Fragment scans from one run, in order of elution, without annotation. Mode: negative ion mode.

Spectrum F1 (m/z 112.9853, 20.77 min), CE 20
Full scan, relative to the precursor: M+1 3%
"mz","I(rel)"
"112.1829","999"

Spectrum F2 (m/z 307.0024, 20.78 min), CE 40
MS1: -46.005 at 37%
"mz","I(rel)"
"305.2480","27"
"300.8359","30"
"296.8751","97"
"289.8663","40"
"286.8141","23"
"277.2538","20"
"272.0593","37"
"259.0685","25"
"240.9528","33"
"224.2614","33"
"222.9955","376"
"213.0972","27"
"205.8067","20"
"195.8500","40"
"192.7678","20"
"191.2310","23"
"190.9906","195"
"178.1058","45"
"177.1073","31"
"149.8376","30"
"140.9961","999"
"118.9206","55"
"118.8637","40"
"116.9941","551"
"116.1239","30"

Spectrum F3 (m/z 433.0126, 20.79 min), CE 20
"mz","I(rel)"
"414.9964","959"
"413.0408","319"
"411.9698","84"
"389.3366","341"
"373.9785","334"
"372.9771","861"
"364.3788","118"
"328.1553","124"
"326.8783","92"
"312.9905","649"
"309.9743","999"
"308.9034","97"
"307.3045","83"
"306.9818","382"
"304.9861","795"
"295.0625","235"
"288.9853","451"
"285.9712","965"
"285.0561","113"
"285.0130","700"
"269.0169","910"
"268.9822","510"
"267.1633","91"
"248.9904","530"
"231.0251","904"
"224.9982","451"
"224.0091","652"
"221.0491","211"
"220.9824","291"
"204.9906","315"
"198.9993","979"
"192.9856","700"
"183.0651","124"
"176.0457","736"
"161.8313","97"
"161.1819","77"

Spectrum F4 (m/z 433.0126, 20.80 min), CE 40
"mz","I(rel)"
"399.7896","56"
"397.9357","40"
"376.1596","48"
"369.6599","52"
"361.8953","60"
"360.3088","60"
"352.9891","545"
"349.0602","52"
"344.9800","234"
"318.7452","56"
"318.6707","45"
"315.1182","52"
"313.1887","40"
"300.6929","44"
"298.0391","55"
"288.0519","44"
"282.0938","49"
"279.0351","73"
"278.9851","999"
"266.0049","697"
"259.0132","879"
"245.0446","57"
"245.0075","518"
"243.8487","40"
"240.9935","743"
"233.0583","40"
"232.9833","191"
"230.7605","65"
"197.1366","57"
"182.9884","523"
"178.9917","613"
"163.9881","48"
"145.9397","42"
"138.0156","520"
"117.0652","706"
"113.0579","676"

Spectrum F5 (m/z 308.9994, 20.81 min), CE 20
"mz","I(rel)"
"301.2642","37"
"298.7951","45"
"292.7427","31"
"292.2150","41"
"287.7687","33"
"279.7862","54"
"278.0501","29"
"270.7705","37"
"269.1026","53"
"269.0013","999"
"267.2408","53"
"266.0373","45"
"262.8539","42"
"261.8151","29"
"256.1615","37"
"251.2220","33"
"246.0361","33"
"239.2612","92"
"232.0403","29"
"223.0243","34"
"222.9874","548"
"210.8700","82"
"205.8166","29"
"188.0805","29"
"187.7898","41"
"182.7829","29"
"172.8259","29"
"159.2018","45"
"154.1107","49"
"145.9991","465"
"138.1666","25"
"136.9840","41"
"135.0063","645"
"133.8820","44"
"132.9927","413"
"111.9069","41"

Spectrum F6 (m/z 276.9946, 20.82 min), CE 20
"mz","I(rel)"
"270.2387","58"
"268.2591","42"
"265.2779","35"
"260.7098","24"
"254.8876","332"
"249.0002","32"
"240.0093","42"
"231.0193","58"
"219.1590","58"
"217.0234","28"
"216.9893","373"
"197.9771","166"
"196.0885","43"
"193.0046","279"
"179.1257","46"
"179.0606","77"
"178.9916","999"
"176.9920","694"
"172.1870","33"
"170.8570","43"
"163.8479","29"
"162.2121","27"
"161.1246","35"
"147.9456","59"
"143.0113","308"
"141.1205","35"
"141.0366","35"
"140.9960","858"
"133.1055","54"
"128.9468","27"
"126.9964","644"
"119.0002","27"
"118.1483","27"
"116.0960","27"
"112.9860","42"
"108.9803","31"

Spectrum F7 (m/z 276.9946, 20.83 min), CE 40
"mz","I(rel)"
"269.2567","45"
"269.0569","55"
"266.2131","24"
"266.1782","21"
"265.9806","51"
"256.9906","39"
"246.1724","27"
"244.1800","39"
"238.1010","27"
"236.2003","47"
"231.1360","23"
"231.0623","999"
"225.8927","43"
"223.0929","23"
"197.0000","297"
"186.0169","23"
"177.9226","94"
"177.8530","35"
"171.1571","23"
"164.8415","79"
"148.1141","21"
"140.9931","442"
"137.9705","23"
"136.0335","27"
"133.0453","31"
"132.9920","131"
"131.0597","43"
"108.0315","27"

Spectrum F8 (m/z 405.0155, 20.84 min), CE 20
"mz","I(rel)"
"397.7484","46"
"388.9432","46"
"376.2000","43"
"344.9735","57"
"344.2249","152"
"342.6977","60"
"335.9607","65"
"325.0588","44"
"324.9906","733"
"321.0330","43"
"320.9971","506"
"317.0175","509"
"304.9887","231"
"301.9768","343"
"296.9982","183"
"296.9768","519"
"289.1919","128"
"289.0117","129"
"284.9790","325"
"275.0102","434"
"267.0106","206"
"260.9980","712"
"259.7800","51"
"256.9692","355"
"240.9904","999"
"229.9162","60"
"219.0698","65"
"217.0463","310"
"187.0242","69"
"186.9994","579"
"159.0226","285"
"147.0688","479"
"134.9141","44"
"134.1190","162"
"133.0974","46"
"116.9958","371"

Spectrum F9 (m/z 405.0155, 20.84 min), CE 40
"mz","I(rel)"
"395.8024","48"
"387.9360","80"
"378.3069","61"
"372.3124","61"
"361.7753","95"
"356.9165","106"
"333.0290","207"
"331.8311","51"
"311.7391","52"
"310.0410","103"
"300.8057","150"
"275.8139","58"
"270.2273","56"
"269.1539","58"
"266.9987","598"
"266.9850","679"
"252.9885","224"
"248.9955","408"
"248.2452","110"
"240.9876","718"
"238.9171","47"
"235.7624","52"
"220.8556","47"
"191.0291","103"
"191.0019","688"
"182.9860","741"
"175.1510","52"
"161.0452","56"
"161.0105","999"
"145.0086","66"
"140.9886","364"
"139.0653","455"
"127.0627","56"
"121.0089","345"
"105.1172","47"
"104.9962","427"

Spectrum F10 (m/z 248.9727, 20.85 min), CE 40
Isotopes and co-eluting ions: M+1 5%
"mz","I(rel)"
"130.1577","36"
"116.9889","715"
"105.0899","999"
"101.0824","72"

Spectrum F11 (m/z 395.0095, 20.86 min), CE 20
"mz","I(rel)"
"392.0762","111"
"387.6553","77"
"367.9981","112"
"357.1020","74"
"355.0009","582"
"335.0070","602"
"329.9999","223"
"327.8846","65"
"314.9765","326"
"295.8038","84"
"295.0013","209"
"290.9831","606"
"284.0110","92"
"275.0677","72"
"275.0258","97"
"274.9917","265"
"273.9780","84"
"263.8656","110"
"263.0093","694"
"250.9923","187"
"250.0716","113"
"243.0025","142"
"233.8338","116"
"227.0317","748"
"210.9969","999"
"202.9339","70"
"199.1725","98"
"198.9960","330"
"196.7658","194"
"169.8495","88"
"156.9909","775"
"150.0123","191"
"130.9922","893"
"129.9278","90"
"111.9548","65"
"109.0273","712"

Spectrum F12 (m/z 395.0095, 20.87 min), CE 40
"mz","I(rel)"
"389.8077","55"
"366.9784","77"
"365.8071","61"
"359.0145","50"
"356.2681","67"
"344.2249","99"
"334.2548","44"
"333.7147","44"
"330.8375","67"
"327.8279","55"
"327.0046","870"
"323.2946","133"
"320.7470","83"
"313.7373","55"
"307.2497","66"
"301.8921","61"
"297.8223","88"
"294.7105","44"
"268.9831","675"
"259.7520","77"
"223.9875","120"
"218.9845","770"
"212.1709","47"
"204.9397","160"
"203.0181","55"
"202.9888","527"
"198.0065","83"
"194.0209","92"
"190.1901","71"
"156.9858","999"
"140.9966","67"
"120.9805","55"
"107.9195","72"
"104.1179","72"
"103.8802","57"
"102.1302","88"

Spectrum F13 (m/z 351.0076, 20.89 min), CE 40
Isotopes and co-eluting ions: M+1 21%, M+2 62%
"mz","I(rel)"
"324.9575","35"
"321.8064","42"
"312.1505","35"
"308.8851","35"
"308.8481","502"
"300.2753","46"
"297.0788","34"
"263.8416","35"
"261.2727","57"
"260.9637","34"
"252.8282","100"
"242.9923","548"
"240.9900","204"
"229.9848","57"
"229.2314","38"
"223.0707","77"
"217.0128","115"
"214.9741","31"
"213.0415","107"
"211.0518","38"
"201.9802","664"
"195.8111","27"
"194.9558","46"
"175.0543","96"
"175.0024","481"
"163.9525","54"
"147.8652","50"
"146.9886","601"
"140.9975","505"
"139.9706","42"
"139.0425","69"
"138.9964","999"
"135.0013","594"
"120.9916","449"
"108.9852","774"
"106.8854","34"

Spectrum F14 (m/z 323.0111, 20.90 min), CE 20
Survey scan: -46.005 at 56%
"mz","I(rel)"
"315.1741","118"
"308.8362","33"
"303.0102","485"
"283.0757","47"
"282.9828","999"
"277.8762","36"
"275.1593","87"
"275.1248","724"
"262.9883","456"
"257.9729","38"
"257.8782","178"
"255.0102","493"
"254.9823","576"
"245.9870","52"
"241.2805","36"
"238.7344","33"
"226.2288","33"
"219.0043","396"
"218.8708","65"
"215.8211","87"
"212.2033","139"
"211.0023","645"
"209.8917","34"
"208.1475","40"
"201.1142","254"
"187.0002","389"
"178.9918","800"
"160.0848","33"
"144.9876","37"
"139.9706","44"
"125.0524","58"
"116.9008","129"
"111.1028","34"
"105.9780","91"
"105.8527","51"
"100.9915","36"

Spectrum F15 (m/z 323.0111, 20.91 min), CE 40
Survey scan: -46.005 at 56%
"mz","I(rel)"
"314.1993","33"
"310.1267","33"
"298.1284","71"
"283.9948","24"
"281.9186","24"
"281.8654","47"
"275.8922","69"
"274.2018","47"
"271.7640","37"
"264.7233","28"
"262.9331","67"
"255.0554","43"
"254.9721","33"
"252.0031","893"
"249.1049","38"
"219.2667","42"
"215.0350","48"
"214.9892","999"
"208.7951","24"
"203.2265","34"
"195.1597","52"
"195.1111","42"
"191.2166","86"
"191.0820","142"
"190.9895","550"
"186.0643","42"
"185.9410","42"
"179.1119","44"
"178.9904","611"
"175.9064","42"
"173.2100","33"
"168.1007","47"
"162.9349","35"
"124.1443","66"
"121.0624","459"
"105.1172","33"

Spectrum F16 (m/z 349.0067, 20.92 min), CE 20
"mz","I(rel)"
"341.8293","63"
"330.7870","99"
"325.1267","63"
"318.2556","192"
"315.0380","78"
"313.1894","88"
"308.9816","999"
"306.0373","77"
"305.2419","58"
"303.8406","71"
"297.9947","63"
"293.8815","67"
"284.7453","168"
"279.1990","97"
"271.0853","74"
"270.1245","156"
"260.9980","409"
"260.0154","130"
"245.2732","58"
"232.9838","447"
"220.9744","99"
"203.9554","84"
"194.9982","791"
"187.8374","88"
"181.0292","114"
"176.9890","720"
"169.1198","711"
"168.8136","104"
"167.0071","213"
"157.0211","713"
"155.0104","527"
"132.1525","63"
"113.0093","84"
"112.9765","990"
"112.9095","78"
"106.9922","58"

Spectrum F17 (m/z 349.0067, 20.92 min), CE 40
"mz","I(rel)"
"324.0361","38"
"299.1257","163"
"294.9016","69"
"292.2863","34"
"289.2451","38"
"288.9944","299"
"273.7363","38"
"264.2653","57"
"263.9263","34"
"245.1806","39"
"243.0242","73"
"238.9943","480"
"238.7452","50"
"238.1976","38"
"229.9268","39"
"215.9642","54"
"199.7996","103"
"168.9627","39"
"167.0251","38"
"160.0201","999"
"154.0063","684"
"152.9951","384"
"150.0633","65"
"148.8689","784"
"145.9773","34"
"142.8854","39"
"136.1065","34"
"130.9886","319"
"129.1404","54"
"128.9838","598"
"126.8949","650"
"116.9913","218"
"109.0421","35"
"109.0290","34"
"108.9848","981"
"107.9556","57"

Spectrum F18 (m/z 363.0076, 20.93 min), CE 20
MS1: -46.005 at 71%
"mz","I(rel)"
"341.7009","81"
"338.0042","365"
"322.9738","116"
"314.8530","53"
"311.7697","105"
"302.9756","182"
"300.9746","49"
"297.2346","45"
"290.3104","119"
"286.8023","45"
"284.8509","41"
"283.0356","418"
"282.9945","376"
"262.9937","464"
"258.9894","241"
"254.9872","999"
"253.0074","290"
"252.8226","49"
"233.0002","786"
"226.9954","471"
"225.0710","57"
"221.8073","49"
"219.0362","57"
"219.0034","436"
"209.8312","45"
"196.9414","53"
"186.9094","73"
"180.0902","45"
"180.0208","302"
"172.9907","648"
"150.1485","53"
"135.0060","543"
"124.9747","73"
"121.1335","49"
"101.0255","63"
"101.0027","767"

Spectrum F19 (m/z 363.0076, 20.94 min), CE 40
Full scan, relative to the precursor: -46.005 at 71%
"mz","I(rel)"
"344.7346","37"
"334.9678","47"
"310.9653","28"
"287.2500","28"
"275.7417","28"
"270.9630","28"
"259.2143","25"
"239.1052","57"
"226.9899","384"
"225.0005","403"
"216.0357","37"
"214.0375","155"
"212.2406","29"
"206.2485","34"
"200.9917","288"
"200.9034","34"
"189.1918","145"
"185.9742","31"
"177.0472","54"
"176.9968","693"
"170.9389","26"
"169.8993","42"
"153.0809","89"
"151.0757","328"
"145.0253","26"
"142.0803","28"
"140.9958","281"
"137.0939","31"
"131.0876","34"
"131.0278","57"
"130.9932","999"
"128.9912","650"
"113.8861","39"
"113.0019","26"
"109.1292","25"
"100.8972","25"

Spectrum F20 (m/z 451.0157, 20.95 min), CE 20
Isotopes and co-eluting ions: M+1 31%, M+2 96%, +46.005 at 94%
"mz","I(rel)"
"430.9843","477"
"407.4273","140"
"391.0665","557"
"390.9782","381"
"388.9936","89"
"380.9885","241"
"379.2012","83"
"379.1324","85"
"371.0620","652"
"363.9661","328"
"352.1212","151"
"346.9914","388"
"344.9865","266"
"332.9789","218"
"330.9959","551"
"326.9890","841"
"320.7595","107"
"307.0139","672"
"306.9809","985"
"305.1205","880"
"287.0152","631"
"283.1108","86"
"275.0045","469"
"273.0293","74"
"272.9768","518"
"266.9961","999"
"259.9830","583"
"250.9747","629"
"248.9902","267"
"244.9826","206"
"242.2714","111"
"204.9900","999"
"179.0144","459"
"146.8440","93"
"132.9893","270"
"112.9816","623"

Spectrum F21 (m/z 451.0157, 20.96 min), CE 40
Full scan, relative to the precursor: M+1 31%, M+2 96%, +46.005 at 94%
"mz","I(rel)"
"393.7784","69"
"371.1595","122"
"320.0030","414"
"315.9969","182"
"302.9850","198"
"290.9846","328"
"272.9718","357"
"267.0136","169"
"266.9885","492"
"264.9923","464"
"264.0063","353"
"256.9994","296"
"256.9720","380"
"255.9877","123"
"255.0007","804"
"247.0952","58"
"247.0020","541"
"245.0086","427"
"241.0172","92"
"240.9853","165"
"227.0120","552"
"226.9901","999"
"219.0040","323"
"218.9842","218"
"213.0327","341"
"212.9977","595"
"210.9963","457"
"210.1527","87"
"206.9840","804"
"202.9861","281"
"196.2054","74"
"195.0243","296"
"166.9892","111"
"163.1484","61"
"111.9658","136"
"109.0104","314"

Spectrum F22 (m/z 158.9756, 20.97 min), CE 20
"mz","I(rel)"
"148.8095","507"
"142.0617","874"
"140.9636","499"
"136.0780","358"
"132.9410","361"
"131.8490","357"
"131.1632","999"
"123.1585","642"
"121.1220","785"
"119.9339","648"
"118.0412","357"
"114.0763","361"
"102.9399","785"

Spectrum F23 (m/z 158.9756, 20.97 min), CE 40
"mz","I(rel)"
"138.0282","886"
"124.0942","927"
"114.8499","798"
"111.8849","620"
"101.1138","999"
"100.8655","532"

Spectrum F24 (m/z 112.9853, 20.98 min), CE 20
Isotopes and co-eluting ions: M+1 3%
"mz","I(rel)"
"104.9283","999"

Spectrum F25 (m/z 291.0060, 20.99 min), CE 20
"mz","I(rel)"
"282.9938","48"
"278.1371","30"
"277.8755","35"
"271.9503","26"
"266.2415","34"
"261.0985","26"
"259.8194","58"
"249.7858","26"
"244.0225","41"
"243.0025","33"
"239.9249","202"
"238.9333","42"
"235.9816","27"
"229.1046","31"
"222.9992","284"
"215.1781","78"
"205.0425","37"
"204.9914","999"
"202.9936","350"
"183.9769","41"
"183.8986","30"
"183.1968","37"
"178.9024","26"
"167.0147","242"
"165.0539","52"
"152.9960","568"
"152.9132","33"
"133.9612","82"
"130.1379","71"
"125.1652","30"
"119.9921","37"
"118.9891","466"
"116.9984","658"
"112.1351","52"
"111.0590","26"
"110.0247","739"

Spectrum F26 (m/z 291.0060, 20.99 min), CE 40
"mz","I(rel)"
"286.7552","35"
"279.1526","46"
"265.0062","31"
"252.1152","24"
"246.2979","35"
"240.2517","46"
"235.9279","55"
"227.9248","66"
"222.0248","50"
"218.1770","31"
"215.1240","31"
"210.8750","100"
"205.8515","35"
"203.9157","23"
"202.1718","27"
"194.8490","65"
"187.8344","50"
"178.9919","999"
"155.1829","31"
"152.0802","42"
"149.9441","73"
"146.9577","38"
"138.0318","27"
"133.1696","39"

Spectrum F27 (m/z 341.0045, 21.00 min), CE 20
"mz","I(rel)"
"331.9007","106"
"328.6783","154"
"324.3623","165"
"323.2194","104"
"320.7645","62"
"307.1278","59"
"302.9441","53"
"302.0204","700"
"300.9875","301"
"297.3245","58"
"297.2856","64"
"297.2455","999"
"281.0043","961"
"279.2695","611"
"279.2316","358"
"268.1566","75"
"260.9940","732"
"254.9832","245"
"253.8741","48"
"250.2916","58"
"248.9935","772"
"241.1815","658"
"238.7291","80"
"237.1846","125"
"237.1499","222"
"225.8070","111"
"217.0018","111"
"209.0564","42"
"209.0022","768"
"199.9928","138"
"163.9924","754"
"162.8547","48"
"139.9418","43"
"129.1680","80"
"122.0306","66"
"102.9152","74"

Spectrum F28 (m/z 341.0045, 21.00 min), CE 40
"mz","I(rel)"
"334.0323","57"
"331.8247","52"
"321.8438","35"
"307.2435","29"
"298.7350","52"
"293.9588","36"
"287.0202","46"
"281.1953","52"
"272.1051","52"
"267.1767","49"
"257.9341","35"
"254.2176","103"
"252.0548","35"
"247.8992","35"
"223.8105","80"
"217.1870","57"
"214.9028","35"
"202.9791","759"
"199.0110","930"
"198.9567","121"
"196.8390","46"
"193.1203","335"
"172.9996","380"
"166.9897","999"
"164.8173","66"
"155.1770","58"
"144.9877","238"
"141.1653","698"
"140.9915","964"
"135.0418","157"
"126.0347","31"
"119.9706","76"
"116.8745","86"
"100.9335","468"

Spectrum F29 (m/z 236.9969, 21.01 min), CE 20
"mz","I(rel)"
"234.9943","63"
"232.7558","31"
"225.2640","43"
"216.9914","602"
"216.2392","148"
"214.7855","27"
"201.1844","55"
"197.1757","63"
"195.2083","78"
"195.0189","43"
"193.1054","421"
"185.9126","32"
"184.8570","27"
"181.1129","32"
"176.9966","45"
"176.2293","35"
"172.9310","63"
"162.1376","46"
"157.8142","35"
"149.0768","36"
"149.0192","893"
"145.0961","50"
"144.8454","27"
"142.9919","392"
"133.9169","35"
"125.0874","47"
"125.0602","31"
"118.9356","31"
"118.0426","23"
"111.9180","39"
"111.1029","23"
"111.0446","999"
"110.8795","27"
"106.9465","31"
"102.0248","43"
"100.1199","24"

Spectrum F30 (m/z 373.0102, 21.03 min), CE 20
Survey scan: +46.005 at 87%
"mz","I(rel)"
"362.2379","52"
"342.1123","45"
"333.0482","78"
"333.0062","912"
"327.3623","50"
"326.3629","62"
"313.0084","485"
"312.9692","579"
"312.8388","168"
"308.2011","50"
"299.0356","67"
"295.8098","45"
"289.0138","502"
"279.1991","117"
"276.0478","56"
"273.0204","863"
"272.9809","999"
"267.7810","50"
"261.9869","84"
"253.8298","134"
"243.9899","50"
"233.0485","763"
"228.9897","419"
"227.8701","50"
"205.0675","337"
"203.8859","84"
"192.1793","50"
"188.9925","816"
"184.0118","67"
"179.1445","174"
"176.9685","73"
"154.9929","77"
"150.0207","51"
"146.0319","156"
"141.8898","67"
"102.0800","55"

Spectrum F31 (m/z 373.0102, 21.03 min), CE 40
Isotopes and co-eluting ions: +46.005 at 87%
"mz","I(rel)"
"370.3160","44"
"361.9605","31"
"354.0012","44"
"346.9847","22"
"344.6765","22"
"338.2713","39"
"334.1594","62"
"330.3318","48"
"321.9374","22"
"320.0873","39"
"303.0167","26"
"301.7773","44"
"265.8048","101"
"255.0998","31"
"241.9792","22"
"234.9993","407"
"231.7650","40"
"217.0371","50"
"216.9865","879"
"215.0225","197"
"215.0051","633"
"211.0972","35"
"207.0220","43"
"192.9845","996"
"178.9887","630"
"175.7865","100"
"149.8226","31"
"149.0132","39"
"141.9498","39"
"141.0654","22"
"141.0009","999"
"134.9408","45"
"127.1058","66"
"127.0633","851"
"120.8907","29"
"112.1056","44"

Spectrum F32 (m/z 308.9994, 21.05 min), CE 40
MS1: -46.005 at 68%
"mz","I(rel)"
"291.8764","33"
"275.8861","32"
"271.2570","65"
"265.8611","58"
"264.8987","33"
"262.7359","45"
"255.8889","78"
"255.2553","45"
"240.9872","999"
"233.9030","39"
"232.0337","49"
"220.9733","269"
"214.1389","39"
"213.1226","58"
"210.0680","104"
"209.0054","367"
"205.8257","138"
"172.9447","66"
"161.8757","59"
"154.9359","48"
"150.0420","58"
"149.8239","52"
"129.0456","71"
"123.0469","39"
"120.1369","73"
"116.9924","964"
"116.0378","45"

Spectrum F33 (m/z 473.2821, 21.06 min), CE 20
"mz","I(rel)"
"473.2840","999"
"462.8772","16"
"416.9096","16"
"413.9712","265"
"411.2856","18"
"403.8934","24"
"392.3034","14"
"368.9906","26"
"355.0304","83"
"351.0507","12"
"348.9868","245"
"346.0139","43"
"344.9811","32"
"330.0159","16"
"329.9803","132"
"328.9821","130"
"327.0537","12"
"326.9844","191"
"323.1408","120"
"312.0952","51"
"304.9810","108"
"303.0410","67"
"300.9874","62"
"297.0521","31"
"280.9824","43"
"267.0135","21"
"266.9803","118"
"253.0051","127"
"249.0118","88"
"238.9926","34"
"223.0923","115"
"221.0219","101"
"204.9921","115"
"189.9974","55"
"169.0099","149"
"111.0816","72"

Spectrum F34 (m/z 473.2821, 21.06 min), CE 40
"mz","I(rel)"
"473.2809","999"
"458.2516","118"
"457.9684","29"
"457.2745","26"
"457.2542","81"
"455.5313","25"
"443.2414","114"
"431.7415","22"
"393.9616","180"
"380.4226","35"
"376.3281","18"
"366.9726","217"
"352.8639","21"
"328.9755","92"
"298.9534","366"
"294.0173","277"
"270.0085","57"
"267.1178","167"
"266.9979","78"
"261.0070","243"
"249.0322","21"
"248.9956","300"
"238.9967","124"
"231.9958","222"
"224.0257","204"
"217.0061","89"
"214.9333","17"
"205.1889","20"
"205.1599","290"
"185.1057","23"
"185.0751","237"
"180.9920","75"
"168.0060","86"
"157.8535","19"
"132.9893","150"
"123.0847","191"

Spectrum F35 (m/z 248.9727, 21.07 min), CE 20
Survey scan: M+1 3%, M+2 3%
"mz","I(rel)"
"248.9709","999"
"230.8823","10"
"182.9879","189"
"178.0592","243"

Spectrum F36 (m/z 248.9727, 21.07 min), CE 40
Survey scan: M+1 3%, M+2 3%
"mz","I(rel)"
"243.5719","77"
"210.6429","278"
"207.5550","100"
"135.1905","999"
"127.0353","202"
"123.8114","93"

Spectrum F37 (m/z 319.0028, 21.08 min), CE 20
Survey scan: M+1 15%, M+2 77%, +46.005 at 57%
"mz","I(rel)"
"299.8959","50"
"291.1818","60"
"278.9785","356"
"275.7992","50"
"268.6994","43"
"266.2585","75"
"264.7853","80"
"263.1134","41"
"262.1613","105"
"260.3126","70"
"258.9998","416"
"258.0457","55"
"248.9958","695"
"247.9321","65"
"244.1762","49"
"240.9929","774"
"237.9241","62"
"230.9878","674"
"228.9949","999"
"227.8943","80"
"221.1553","45"
"219.8905","57"
"206.9899","818"
"206.7904","60"
"201.9890","321"
"195.0127","662"
"194.9865","879"
"194.7915","381"
"182.8205","191"
"167.0565","50"
"166.9916","980"
"134.9864","700"
"113.0943","75"
"110.0719","51"
"100.9426","75"
"100.0817","115"

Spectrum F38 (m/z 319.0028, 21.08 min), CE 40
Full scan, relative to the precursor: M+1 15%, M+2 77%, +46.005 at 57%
"mz","I(rel)"
"314.6987","42"
"312.1873","34"
"311.0764","34"
"307.9082","50"
"302.8170","38"
"300.7093","47"
"280.2400","67"
"278.9821","292"
"269.8245","54"
"260.1500","38"
"252.3144","327"
"250.2480","48"
"244.7834","34"
"244.1039","79"
"237.0292","63"
"217.9101","86"
"209.9368","46"
"209.8514","42"
"207.2637","216"
"206.0062","67"
"204.9298","46"
"204.1589","33"
"202.9889","561"
"192.9271","46"
"191.0051","46"
"188.2283","43"
"185.1635","49"
"169.8451","38"
"166.9912","101"
"158.8291","84"
"155.0051","632"
"152.8530","75"
"140.1269","54"
"137.0513","42"
"137.0090","999"
"124.9777","33"

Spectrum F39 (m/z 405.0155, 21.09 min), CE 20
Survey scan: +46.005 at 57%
"mz","I(rel)"
"382.1372","26"
"368.0048","42"
"362.2517","25"
"359.1706","38"
"352.3743","23"
"319.2917","25"
"306.3833","30"
"304.7015","28"
"301.0409","25"
"284.8274","23"
"281.0297","41"
"280.9977","343"
"278.9848","472"
"271.1928","182"
"268.9952","251"
"266.9898","228"
"261.1380","62"
"260.9958","707"
"255.0387","36"
"254.9840","517"
"252.8430","39"
"250.0551","25"
"247.9928","194"
"243.9921","227"
"241.9738","74"
"240.9904","999"
"240.0901","32"
"239.7993","30"
"221.1504","229"
"221.0079","308"
"220.2155","94"
"211.0025","173"
"198.0016","23"
"161.0013","302"
"143.1890","30"
"131.0478","25"

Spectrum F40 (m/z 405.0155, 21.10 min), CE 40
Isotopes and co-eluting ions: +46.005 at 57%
"mz","I(rel)"
"389.4645","27"
"345.2125","46"
"339.0101","97"
"338.0603","38"
"329.1701","42"
"325.8974","490"
"308.6895","38"
"295.0329","27"
"282.0529","30"
"282.0296","49"
"279.8269","76"
"269.2224","30"
"253.0441","71"
"252.9846","999"
"246.9978","535"
"244.9194","23"
"240.9852","57"
"235.9813","31"
"229.0069","39"
"228.9841","217"
"227.9751","76"
"227.2827","61"
"215.0200","30"
"214.9897","328"
"213.9200","51"
"192.2227","30"
"189.7866","42"
"170.8161","65"
"165.2058","80"
"161.0013","175"
"140.0693","23"
"130.1022","23"
"121.9615","23"
"114.9319","30"
"105.9664","29"
"104.9464","28"

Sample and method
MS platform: Agilent 6560 Ion Mobility
Method: negative mode, DDA, reversed phase lipidomics
Run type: pooled QC
This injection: chromatography: Reversed phase; Thermo Hypersil GOLD aQ (100 x 2.1mm,1.9um); material: Kidney
Project: Hypertonic stress promotes intracellular lipid accumulation via glutamine anaplerosis
